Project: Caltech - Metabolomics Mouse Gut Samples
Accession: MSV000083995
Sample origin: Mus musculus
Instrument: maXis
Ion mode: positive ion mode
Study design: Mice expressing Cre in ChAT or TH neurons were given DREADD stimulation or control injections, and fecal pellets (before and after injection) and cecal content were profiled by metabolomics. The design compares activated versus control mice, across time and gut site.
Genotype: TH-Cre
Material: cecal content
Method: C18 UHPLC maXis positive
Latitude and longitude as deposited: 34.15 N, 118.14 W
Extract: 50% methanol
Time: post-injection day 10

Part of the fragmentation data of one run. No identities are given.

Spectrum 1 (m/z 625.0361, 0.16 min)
393.972 (25) | 475.994 (25) | 477.989 (49) | 540.006 (125) | 541.008 (20) | 558.018 (38) | 622.029 (1000) | 623.031 (193)

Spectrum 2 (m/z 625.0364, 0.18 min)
393.972 (22) | 455.987 (21) | 475.993 (22) | 477.990 (42) | 540.006 (112) | 558.017 (36) | 622.029 (1000) | 623.032 (184)

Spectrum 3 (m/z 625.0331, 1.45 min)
393.970 (23) | 455.988 (25) | 475.993 (28) | 477.988 (46) | 540.006 (119) | 558.017 (41) | 622.029 (1000) | 623.031 (181)

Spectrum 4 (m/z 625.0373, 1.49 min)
393.971 (25) | 455.989 (23) | 475.994 (27) | 477.990 (46) | 540.007 (121) | 558.017 (40) | 622.029 (1000) | 623.032 (201)

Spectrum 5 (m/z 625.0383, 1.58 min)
393.971 (26) | 455.988 (23) | 475.995 (27) | 477.989 (45) | 540.006 (119) | 558.017 (37) | 622.029 (1000) | 623.032 (189)

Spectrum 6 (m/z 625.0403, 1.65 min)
393.971 (28) | 455.987 (22) | 475.995 (21) | 477.990 (41) | 540.006 (112) | 558.016 (39) | 622.029 (1000) | 623.031 (198)

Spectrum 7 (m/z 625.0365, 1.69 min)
393.972 (27) | 455.986 (22) | 475.994 (27) | 477.989 (51) | 540.006 (120) | 541.010 (22) | 558.018 (40) | 622.029 (1000) | 623.032 (189)

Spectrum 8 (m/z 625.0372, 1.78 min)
393.971 (26) | 455.986 (24) | 475.996 (26) | 477.991 (44) | 540.007 (124) | 558.017 (39) | 622.029 (1000) | 623.032 (186)

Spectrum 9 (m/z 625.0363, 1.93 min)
393.970 (24) | 475.994 (28) | 477.989 (45) | 540.006 (120) | 558.016 (39) | 622.028 (1000) | 623.031 (183)

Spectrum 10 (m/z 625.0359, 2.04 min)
393.971 (22) | 475.995 (21) | 477.990 (39) | 540.006 (116) | 558.016 (36) | 622.029 (1000) | 623.032 (182)

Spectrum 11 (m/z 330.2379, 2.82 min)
72.082 (232) | 86.097 (1000) | 118.087 (51) | 129.101 (82) | 185.163 (382) | 213.161 (83) | 217.153 (61) | 231.166 (76)

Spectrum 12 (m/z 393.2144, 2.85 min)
120.081 (888) | 129.102 (1000) | 136.078 (571) | 185.165 (540) | 187.107 (534) | 361.144 (497)

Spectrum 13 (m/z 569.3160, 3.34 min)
86.096 (89) | 116.070 (63) | 129.104 (77) | 136.077 (64) | 143.119 (81) | 182.082 (46) | 183.146 (44) | 185.168 (49) | 207.112 (54) | 213.161 (53) | 215.137 (45) | 245.115 (122) | 261.138 (43) | 293.112 (49) | 569.315 (1000)

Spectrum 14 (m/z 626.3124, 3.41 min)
136.076 (21) | 229.154 (48) | 289.948 (22) | 478.993 (52) | 540.006 (33) | 541.009 (101) | 542.009 (29) | 559.022 (52) | 622.032 (56) | 623.032 (1000) | 624.034 (289)

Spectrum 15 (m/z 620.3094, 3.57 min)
269.936 (47) | 289.944 (58) | 290.927 (42) | 291.940 (39) | 331.953 (84) | 351.959 (62) | 353.956 (48) | 373.964 (39) | 391.978 (43) | 393.970 (224) | 395.964 (39) | 413.977 (133) | 415.973 (128) | 455.987 (168) | 457.983 (67) | 475.994 (173) | 477.989 (407) | 478.984 (45) | 540.007 (1000) | 541.009 (115) | 558.018 (324) | 559.021 (36)

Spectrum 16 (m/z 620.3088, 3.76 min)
269.937 (42) | 287.949 (39) | 289.943 (53) | 309.952 (39) | 331.954 (107) | 333.950 (35) | 351.959 (89) | 353.956 (42) | 373.966 (49) | 391.973 (35) | 393.971 (227) | 395.967 (41) | 413.977 (127) | 415.973 (104) | 455.989 (184) | 457.985 (62) | 475.993 (197) | 477.989 (374) | 478.982 (39) | 540.007 (1000) | 541.009 (125) | 558.016 (320)

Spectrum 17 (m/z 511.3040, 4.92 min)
451.245 (51) | 511.302 (1000)

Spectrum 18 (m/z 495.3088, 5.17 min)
173.130 (19) | 495.308 (1000)

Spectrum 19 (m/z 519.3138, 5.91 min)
461.312 (113) | 519.314 (1000)

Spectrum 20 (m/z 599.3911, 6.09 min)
493.261 (62) | 511.281 (86) | 557.287 (101) | 575.288 (163) | 576.293 (52) | 593.305 (68) | 599.391 (1000)

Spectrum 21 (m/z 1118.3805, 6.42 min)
497.359 (500) | 498.361 (153) | 644.010 (1000) | 645.009 (143) | 646.002 (50)

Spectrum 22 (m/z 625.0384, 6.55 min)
393.970 (23) | 477.990 (40) | 540.006 (101) | 558.016 (33) | 622.029 (1000) | 623.031 (172)

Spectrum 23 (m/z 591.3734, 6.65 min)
533.372 (108) | 534.367 (26) | 591.371 (1000)

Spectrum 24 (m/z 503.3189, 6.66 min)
445.315 (163) | 446.317 (45) | 465.339 (43) | 503.319 (1000)

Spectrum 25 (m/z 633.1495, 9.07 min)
224.063 (72) | 633.149 (1000)

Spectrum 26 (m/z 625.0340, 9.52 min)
393.970 (23) | 455.986 (24) | 475.993 (27) | 477.989 (39) | 540.006 (122) | 558.019 (36) | 622.028 (1000) | 623.032 (201)

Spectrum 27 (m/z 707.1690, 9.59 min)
707.169 (1000)

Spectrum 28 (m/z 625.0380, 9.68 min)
393.970 (24) | 455.987 (22) | 475.994 (24) | 477.988 (51) | 540.005 (115) | 558.017 (40) | 622.029 (1000) | 623.031 (185)

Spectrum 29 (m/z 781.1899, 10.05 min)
223.063 (35) | 225.059 (35) | 281.049 (62) | 301.059 (83) | 343.013 (40) | 355.069 (60) | 357.071 (133) | 360.036 (38) | 371.103 (67) | 372.095 (43) | 373.095 (60) | 431.085 (37) | 781.185 (1000)

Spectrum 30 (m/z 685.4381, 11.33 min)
226.948 (50) | 685.436 (1000)

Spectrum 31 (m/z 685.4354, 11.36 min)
560.515 (6) | 685.435 (1000)

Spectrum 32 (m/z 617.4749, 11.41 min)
331.952 (48) | 393.969 (172) | 413.983 (130) | 455.984 (94) | 475.990 (104) | 477.985 (199) | 540.003 (436) | 558.018 (189) | 559.518 (1000) | 560.523 (498) | 561.523 (154)

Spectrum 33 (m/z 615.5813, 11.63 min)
147.005 (30) | 615.579 (1000)

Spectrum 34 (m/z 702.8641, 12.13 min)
90.977 (39) | 158.964 (238) | 226.951 (1000) | 227.953 (33) | 294.939 (50) | 362.925 (184) | 363.931 (21) | 430.912 (65)

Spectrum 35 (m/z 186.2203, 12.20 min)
57.939 (78) | 98.961 (223) | 100.955 (74) | 114.956 (228) | 115.963 (169) | 116.951 (120) | 116.972 (1000) | 117.977 (96) | 118.968 (490) | 119.967 (40) | 120.963 (59) | 126.968 (524) | 128.963 (209) | 130.958 (63) | 132.946 (81) | 132.964 (68) | 145.956 (47) | 148.962 (211) | 150.957 (81) | 160.958 (40)

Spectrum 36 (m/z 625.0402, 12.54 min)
393.975 (25) | 455.991 (23) | 475.999 (25) | 477.996 (44) | 540.012 (118) | 558.022 (33) | 622.036 (1000) | 623.039 (185)
